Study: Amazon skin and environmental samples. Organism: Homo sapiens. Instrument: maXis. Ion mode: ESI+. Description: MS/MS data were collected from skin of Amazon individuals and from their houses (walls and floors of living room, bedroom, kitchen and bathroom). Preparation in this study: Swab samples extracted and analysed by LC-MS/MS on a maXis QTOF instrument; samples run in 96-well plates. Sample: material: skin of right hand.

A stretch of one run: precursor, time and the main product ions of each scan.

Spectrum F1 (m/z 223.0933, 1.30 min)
97.970,61 111.120,59 113.965,47 120.080,54 121.100,60 159.976,46 166.084,48 180.080,41 195.122,42 198.956,40 205.144,49 208.145,44 210.089,46 223.093,100

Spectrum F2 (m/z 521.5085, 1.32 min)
167.940,47 172.986,38 218.134,41 251.029,41 273.224,33 329.200,42 400.971,43 433.939,38 442.479,35 450.148,33 481.513,56 498.489,100 507.499,41 508.008,51

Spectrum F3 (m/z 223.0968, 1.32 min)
96.092,57 97.970,54 109.104,60 116.994,76 137.101,100 138.962,75 141.959,77 146.996,64 161.013,71 182.984,53 184.075,57 189.131,72 192.082,51 210.146,61

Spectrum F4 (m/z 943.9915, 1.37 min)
211.133,9 331.057,10 386.475,13 506.083,11 549.034,9 573.981,14 583.004,14 652.169,12 660.660,11 717.745,13 740.121,13 762.825,9 829.027,13 943.995,100

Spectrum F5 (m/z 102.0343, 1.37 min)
75.012,17 79.018,100 84.962,37 84.975,36 88.025,51 91.026,52 100.036,41

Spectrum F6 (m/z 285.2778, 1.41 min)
111.080,23 116.073,32 117.094,27 121.109,26 151.115,24 153.135,27 155.063,24 171.103,24 182.903,23 187.154,29 191.182,28 215.194,26 244.229,25 285.275,100

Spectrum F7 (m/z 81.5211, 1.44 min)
79.017,100 79.797,34

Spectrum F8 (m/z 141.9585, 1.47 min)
82.944,37 83.024,28 97.063,37 97.099,27 97.971,42 97.992,38 98.982,41 113.965,34 116.966,37 121.970,20 122.973,34 123.976,43 125.096,100 127.966,46

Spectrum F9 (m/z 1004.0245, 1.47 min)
80.051,13 173.132,15 239.080,11 360.212,10 405.038,11 552.874,10 654.781,11 692.836,11 726.089,15 728.008,10 757.765,10 789.978,10 815.493,13 943.992,100

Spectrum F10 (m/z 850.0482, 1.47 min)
99.087,15 175.995,14 237.114,13 250.095,14 301.055,14 478.800,15 482.020,15 543.951,19 661.646,14 683.039,16 807.997,100 808.992,20 810.007,18 850.044,40

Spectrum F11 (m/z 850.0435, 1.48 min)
155.008,54 183.097,39 240.974,34 277.963,34 337.947,34 391.938,31 473.023,33 543.963,66 563.971,54 624.892,37 675.978,32 808.002,100 809.996,34 850.043,52

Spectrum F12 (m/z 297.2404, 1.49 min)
81.068,14 95.086,15 117.099,15 174.005,17 177.129,19 210.120,15 239.241,20 240.236,17 241.088,13 257.247,100 258.248,14 281.128,15 292.864,16 297.236,25

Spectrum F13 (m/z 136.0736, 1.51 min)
76.928,34 117.994,40 136.075,100

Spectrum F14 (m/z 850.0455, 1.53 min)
230.926,19 246.924,23 251.919,18 301.149,22 319.907,23 357.950,21 432.942,18 480.999,22 562.004,21 607.399,18 675.993,20 808.001,100 809.015,29 850.034,21

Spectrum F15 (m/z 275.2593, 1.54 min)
123.117,71 135.078,41 141.957,47 167.017,56 192.079,75 193.133,100 201.180,37 212.012,55 236.034,52 238.899,49 253.059,49 256.197,69 259.120,52 275.263,49

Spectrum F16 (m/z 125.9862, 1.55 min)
83.055,79 84.960,100 96.085,47 97.996,39 114.022,57

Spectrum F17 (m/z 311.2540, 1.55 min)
98.986,25 111.115,26 173.138,31 174.992,22 183.207,27 187.105,31 206.111,32 218.160,23 228.094,23 251.124,32 266.195,23 271.262,23 295.186,25 311.253,100

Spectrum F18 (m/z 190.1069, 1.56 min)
102.058,23 114.960,22 125.094,22 125.988,24 130.085,40 147.972,27 149.964,51 152.976,22 160.059,33 166.979,26 167.976,100 168.018,31 178.988,24 190.110,92

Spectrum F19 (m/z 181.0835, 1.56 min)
95.047,38 95.979,39 97.970,81 139.061,42 139.962,35 141.960,100 150.066,38 155.072,43 159.969,46 162.006,31 162.064,41 163.043,33 171.069,51 181.083,74

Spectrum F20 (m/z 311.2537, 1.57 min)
123.077,16 127.148,19 128.984,19 150.095,18 165.118,15 210.086,16 249.156,18 252.089,16 253.068,18 271.271,18 271.950,15 283.071,26 309.171,18 311.250,100

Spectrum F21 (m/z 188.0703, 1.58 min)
87.044,52 99.050,48 111.040,47 113.962,50 118.065,100 134.944,47 146.059,59 147.071,52 154.091,58 160.071,66 165.981,67 171.106,57 177.028,68 188.073,62

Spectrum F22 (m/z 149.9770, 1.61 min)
108.996,57 121.032,53 130.965,35 132.005,56 132.087,30 136.013,33 149.978,100

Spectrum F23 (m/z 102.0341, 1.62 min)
79.019,100 79.101,6 88.025,81 88.082,5 91.001,29 91.027,31 96.075,9 97.001,9

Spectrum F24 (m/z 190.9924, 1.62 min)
84.966,41 87.047,40 110.066,34 130.087,36 139.976,62 144.068,41 146.041,32 149.973,36 150.971,33 154.969,34 160.054,36 167.980,100 171.064,34 188.086,33

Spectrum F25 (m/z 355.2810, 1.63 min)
114.096,39 119.009,26 129.056,35 196.987,29 197.048,32 212.018,24 227.038,25 241.144,26 279.976,26 312.701,34 313.211,31 321.195,23 339.129,27 355.282,100

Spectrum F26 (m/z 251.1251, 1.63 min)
110.108,28 113.060,29 134.045,34 144.101,30 162.934,31 193.072,45 199.032,24 207.146,36 209.024,30 211.020,38 222.084,45 222.111,54 230.020,50 251.122,100

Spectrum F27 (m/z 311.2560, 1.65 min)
85.103,29 155.182,28 179.012,30 197.221,30 210.931,29 212.090,30 243.155,44 251.036,30 252.137,29 254.101,29 287.079,34 292.161,39 295.189,31 311.253,100

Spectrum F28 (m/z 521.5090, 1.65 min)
135.076,51 172.096,40 212.090,42 260.924,40 305.143,41 319.935,40 337.103,40 399.373,40 422.029,40 442.483,46 498.489,100 498.973,60 499.008,50 507.507,49

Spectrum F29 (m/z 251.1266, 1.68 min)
93.071,58 109.069,41 160.991,41 169.083,38 191.983,35 193.056,66 199.902,34 212.206,59 216.950,76 220.248,45 223.945,45 235.131,42 249.099,50 251.123,100

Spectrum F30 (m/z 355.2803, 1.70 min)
113.062,21 147.032,30 195.102,17 209.093,24 213.093,20 215.103,17 220.874,23 233.995,20 235.921,19 241.079,20 295.189,18 296.208,17 335.117,17 355.280,100

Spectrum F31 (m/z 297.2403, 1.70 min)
89.058,9 103.075,18 169.197,12 193.078,10 195.172,14 219.211,9 233.208,10 237.102,10 237.138,12 238.902,10 239.237,33 257.246,100 258.251,12 276.259,9

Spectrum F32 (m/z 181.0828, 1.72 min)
97.968,63 101.980,23 113.958,23 126.960,33 134.094,23 139.963,31 141.964,41 144.993,35 157.975,32 157.995,15 159.967,75 161.059,30 165.090,26 181.081,100

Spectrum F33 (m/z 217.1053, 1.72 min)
117.000,33 143.996,29 154.986,29 157.085,29 158.083,39 165.095,42 172.097,42 175.150,29 176.941,32 182.084,29 193.003,39 199.093,32 199.133,28 217.105,100

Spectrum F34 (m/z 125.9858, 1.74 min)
83.060,41 84.962,100 84.975,42 124.032,50

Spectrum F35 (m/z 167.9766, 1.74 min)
84.959,64 109.030,68 123.123,80 125.089,62 125.990,63 126.025,82 126.965,63 131.934,62 144.811,90 149.093,64 149.962,63 150.971,71 151.098,82 167.974,100

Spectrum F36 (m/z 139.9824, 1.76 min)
80.948,16 82.029,17 95.089,18 96.054,25 97.062,15 98.959,23 116.967,45 119.037,15 121.037,20 121.971,37 138.050,15 139.983,100

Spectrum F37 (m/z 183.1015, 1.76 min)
95.088,31 97.970,100 112.969,29 119.088,33 123.047,32 125.986,40 127.977,31 129.104,29 141.162,34 141.958,82 142.068,31 142.980,31 159.969,68 183.100,68

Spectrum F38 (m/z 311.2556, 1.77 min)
85.104,27 99.121,22 123.079,22 128.155,31 130.961,21 177.018,26 185.960,22 206.117,22 225.794,19 244.978,27 251.127,22 268.190,28 296.058,20 311.255,100

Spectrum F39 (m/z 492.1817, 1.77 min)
186.111,40 251.115,40 259.091,39 260.102,69 261.108,38 286.088,71 311.247,38 333.082,34 407.155,71 408.173,47 428.067,36 428.787,42 473.079,38 492.178,100

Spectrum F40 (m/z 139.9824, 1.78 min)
79.055,20 82.027,20 96.048,18 99.091,19 111.011,18 114.979,19 116.969,57 117.968,17 121.041,18 121.971,17 121.990,21 125.966,18 126.962,40 139.982,100

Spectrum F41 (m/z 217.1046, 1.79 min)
92.051,27 95.088,23 102.056,27 134.080,33 141.101,25 154.984,22 158.090,46 158.933,40 166.111,40 173.080,25 177.931,28 181.085,24 186.926,26 217.104,100

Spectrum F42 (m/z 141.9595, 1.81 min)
82.031,86 83.022,100 83.055,67 95.086,94 97.969,66 108.961,73 109.034,99 118.961,60

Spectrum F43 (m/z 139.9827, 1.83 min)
95.088,33 97.069,30 98.955,36 116.966,23 117.151,14 117.964,28 118.974,22 120.977,16 121.972,20 123.050,24 126.962,18 127.961,27 139.983,100

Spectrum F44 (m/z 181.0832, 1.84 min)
85.028,29 97.968,96 113.963,45 135.037,29 139.962,40 139.986,54 140.957,42 141.961,99 157.948,29 157.982,36 159.971,39 165.090,61 178.114,33 181.081,100

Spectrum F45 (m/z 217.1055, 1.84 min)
89.058,22 111.084,16 133.926,24 139.080,14 141.909,8 144.092,24 149.079,22 170.979,21 173.075,21 183.139,32 189.112,21 193.996,19 200.955,17 217.106,100

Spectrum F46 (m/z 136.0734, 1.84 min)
94.017,29 94.042,24 107.048,27 134.015,40 136.076,100

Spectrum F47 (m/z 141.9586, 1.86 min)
83.020,24 95.092,28 97.969,100 113.966,57 117.970,11 123.079,34 125.059,37 125.099,36 134.055,35 141.959,26

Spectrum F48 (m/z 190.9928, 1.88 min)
87.046,19 97.030,26 105.979,18 121.981,23 123.963,21 125.983,18 130.086,16 139.981,32 141.950,18 143.965,19 146.031,19 149.973,38 167.978,100 171.067,18

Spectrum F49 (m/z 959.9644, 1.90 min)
335.055,11 345.141,13 414.872,17 545.987,10 681.730,10 717.958,15 753.907,11 770.956,10 813.564,10 843.376,10 940.993,11 941.328,10 957.991,19 959.969,100

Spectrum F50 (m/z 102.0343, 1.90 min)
79.018,80 83.047,17 84.960,14 87.989,22 88.025,100 91.026,22 97.028,25 100.036,26

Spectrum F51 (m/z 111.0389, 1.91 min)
77.010,12 79.021,100 87.003,66 88.022,91 96.011,16 98.975,37 99.016,61 99.058,4 102.036,34 109.030,27

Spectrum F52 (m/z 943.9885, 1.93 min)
425.409,22 442.487,19 493.033,14 498.012,18 499.273,18 566.935,16 653.053,22 709.032,21 723.680,17 765.512,14 930.642,17 940.993,14 942.360,18 943.983,100

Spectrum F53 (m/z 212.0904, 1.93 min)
83.020,57 107.087,70 109.030,55 125.988,65 131.929,56 143.089,53 151.974,65 162.931,60 170.119,56 192.090,49 193.119,50 203.021,47 205.053,62 212.091,100

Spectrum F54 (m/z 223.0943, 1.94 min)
97.972,45 103.073,33 137.061,34 139.986,29 152.006,41 159.981,50 172.093,29 177.056,31 181.049,37 182.981,38 190.032,45 207.017,29 207.099,43 223.092,100

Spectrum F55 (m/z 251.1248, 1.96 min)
103.040,43 127.153,57 159.928,44 180.946,46 189.161,40 190.054,43 191.036,63 192.940,50 194.087,42 205.167,48 216.134,43 228.049,58 229.956,57 251.123,100

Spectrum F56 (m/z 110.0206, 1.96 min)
82.998,90 87.003,74 87.062,20 91.056,44 97.994,62 99.013,100 107.044,62

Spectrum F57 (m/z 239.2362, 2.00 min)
85.105,100 86.095,58 95.053,63 95.089,62 123.119,55 125.136,96 147.122,58 173.064,56 177.117,98 192.087,58 203.102,70 217.958,84 223.134,64 235.970,66

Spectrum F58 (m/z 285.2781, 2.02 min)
89.058,31 107.091,34 125.097,32 170.008,36 177.092,35 192.967,29 225.003,31 225.137,29 234.035,31 245.881,31 248.243,32 257.034,31 269.213,30 285.275,100

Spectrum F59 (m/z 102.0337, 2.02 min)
79.020,100 82.021,20 84.957,16 88.023,39 89.988,14 97.030,15 100.032,37

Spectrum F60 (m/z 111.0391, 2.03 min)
87.003,98 88.022,97 90.006,94 96.011,100 99.012,92 111.038,32

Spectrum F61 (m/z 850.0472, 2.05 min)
228.917,44 247.142,30 279.042,32 319.206,30 319.928,34 347.046,32 391.936,32 554.020,32 675.973,53 749.187,31 797.590,34 807.994,100 808.996,76 850.039,89

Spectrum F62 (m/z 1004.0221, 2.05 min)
141.089,15 151.113,17 265.132,13 545.924,13 562.517,15 571.360,12 615.076,15 675.944,15 815.567,17 870.166,12 939.103,12 942.878,11 943.985,100 944.989,30

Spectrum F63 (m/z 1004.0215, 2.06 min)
208.984,21 370.146,20 435.166,32 476.046,26 486.149,19 510.489,24 527.961,24 541.499,23 712.710,26 730.504,28 818.795,20 863.453,22 943.988,100 944.999,54

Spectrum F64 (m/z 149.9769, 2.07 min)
89.081,6 107.085,8 115.011,13 118.937,11 121.030,11 121.045,17 121.972,12 123.090,9 132.007,12 139.974,9 147.066,9 149.977,100

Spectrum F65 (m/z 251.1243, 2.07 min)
115.958,66 134.048,56 135.060,62 135.081,72 137.131,52 168.085,84 173.046,83 186.877,67 193.045,66 193.083,41 200.091,69 209.084,66 209.225,44 231.015,100

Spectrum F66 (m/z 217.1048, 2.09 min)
87.046,63 97.032,52 115.073,100 141.964,66 157.084,51 158.085,52 173.077,44 178.064,90 185.938,38 193.042,96 195.191,58 198.132,51 198.948,56 214.098,72

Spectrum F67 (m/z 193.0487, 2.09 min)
94.063,29 107.085,49 107.974,28 135.048,34 135.078,29 150.968,24 151.957,26 161.061,24 168.996,24 169.977,34 175.076,24 176.038,29 178.031,32 193.050,100

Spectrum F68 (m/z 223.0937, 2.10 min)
89.058,37 99.044,43 130.976,43 135.030,41 135.078,39 141.957,56 159.973,34 163.111,37 173.062,36 192.079,43 201.146,39 205.130,46 208.030,37 223.092,100

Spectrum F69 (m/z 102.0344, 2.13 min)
79.017,97 82.025,45 88.023,100

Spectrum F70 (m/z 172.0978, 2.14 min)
87.045,67 88.013,64 95.082,61 97.103,96 108.034,75 109.103,92 128.971,82 131.017,67 132.005,43 135.081,55 148.015,53 150.012,57 155.110,50 172.095,100

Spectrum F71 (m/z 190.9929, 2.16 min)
87.040,19 105.979,38 109.939,20 121.974,37 137.963,30 139.981,21 141.997,19 144.104,24 149.966,76 150.968,29 167.978,100 168.979,22 174.953,20 178.083,25

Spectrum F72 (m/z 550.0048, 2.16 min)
115.959,84 133.969,46 165.939,48 174.968,51 184.110,49 234.927,53 236.939,51 360.088,51 441.839,51 520.011,69 527.005,100 531.480,51 533.985,52 539.009,55

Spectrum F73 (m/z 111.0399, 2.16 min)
87.007,27 90.944,66 93.074,100 99.011,85 100.012,65

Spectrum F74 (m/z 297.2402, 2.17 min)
103.075,38 128.069,39 185.047,38 192.995,52 195.016,49 198.900,47 239.236,100 252.244,38 255.176,50 257.247,90 264.184,47 272.925,43 275.258,41 297.240,57

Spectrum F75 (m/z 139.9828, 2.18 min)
79.021,18 82.032,21 95.084,22 97.067,26 109.972,6 116.965,15 121.041,18 121.957,17 122.973,13 123.084,20 127.990,13 128.984,13 138.148,8 139.983,100

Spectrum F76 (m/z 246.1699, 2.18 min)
86.095,30 97.067,25 101.058,32 125.054,27 126.090,30 128.038,34 153.133,31 178.954,44 187.097,48 201.017,28 207.020,31 209.160,30 211.124,30 246.167,100

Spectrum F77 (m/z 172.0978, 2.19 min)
87.046,100 88.983,50 89.959,48 100.992,45 109.099,41 111.044,41 113.107,41 114.090,45 124.970,43 125.961,39 127.072,29 131.928,41 132.000,41 145.024,46

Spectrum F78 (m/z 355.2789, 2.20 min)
109.104,20 112.119,18 153.133,20 181.093,31 197.129,19 215.062,20 218.132,18 243.053,23 295.237,21 331.075,18 331.191,18 337.118,20 339.107,17 355.281,100

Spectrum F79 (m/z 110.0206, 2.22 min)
77.042,48 87.004,100 88.009,46 90.010,55 91.058,8 96.009,39 98.981,25 99.017,65 99.068,30 106.020,50

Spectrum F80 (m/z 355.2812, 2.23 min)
129.052,19 178.027,26 193.047,29 204.109,19 236.043,19 236.126,20 265.058,20 265.181,20 291.193,21 292.181,29 294.128,19 295.162,20 338.218,21 355.282,100

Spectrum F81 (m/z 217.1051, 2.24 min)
99.044,55 113.967,45 115.985,58 135.081,42 158.083,100 161.104,52 165.088,44 176.934,37 180.136,42 183.100,45 185.153,57 194.942,56 199.947,37 217.106,92

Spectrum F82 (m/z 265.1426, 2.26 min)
85.103,33 151.076,23 158.986,35 163.001,36 164.996,24 171.119,27 177.055,24 181.942,30 207.063,27 207.100,38 209.113,35 249.034,39 261.030,31 265.140,100

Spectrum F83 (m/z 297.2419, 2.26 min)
89.060,45 109.100,41 113.098,44 115.075,45 145.125,45 191.094,43 239.117,45 239.236,100 240.237,45 257.250,84 275.253,45 280.242,57 295.147,43 297.241,89

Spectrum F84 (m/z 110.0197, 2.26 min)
79.014,67 82.997,100 87.003,79 89.863,46 96.013,69 97.026,68 98.047,25 99.015,99 110.018,81

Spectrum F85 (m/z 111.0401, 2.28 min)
78.005,67 87.000,46 88.023,100 96.011,42 99.015,38

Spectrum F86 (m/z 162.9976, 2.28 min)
106.063,25 113.963,37 121.976,31 127.966,31 139.981,100 140.033,39 140.983,31 141.049,34 142.040,41 143.949,21 143.992,31 148.992,9 149.977,39 151.042,31

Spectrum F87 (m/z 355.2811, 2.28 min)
156.122,28 196.095,20 213.024,18 225.086,24 249.052,28 282.075,20 295.193,22 296.194,21 321.124,29 336.049,19 336.177,26 339.246,19 353.180,20 355.280,100

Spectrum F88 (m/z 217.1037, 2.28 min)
97.063,33 109.028,35 132.901,33 141.027,32 157.105,41 158.084,55 158.115,42 164.095,44 177.007,35 183.100,30 195.066,35 195.945,30 206.045,50 217.107,100

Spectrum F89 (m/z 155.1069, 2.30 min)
95.089,62 95.107,20 99.038,30 102.972,44 108.997,69 109.100,47 110.005,31 111.080,28 113.963,30 127.030,63 132.991,41 137.093,47 155.104,100

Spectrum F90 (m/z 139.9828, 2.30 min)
97.992,19 98.956,34 102.970,15 104.032,19 108.955,18 111.966,13 115.973,11 117.968,25 119.978,20 121.037,25 121.970,12 123.084,15 128.029,19 139.985,100

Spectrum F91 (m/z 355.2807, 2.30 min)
89.060,28 193.047,21 207.017,29 214.096,27 237.062,25 269.073,31 294.148,25 294.998,27 313.200,29 314.052,21 333.013,21 336.137,24 353.221,39 355.281,100
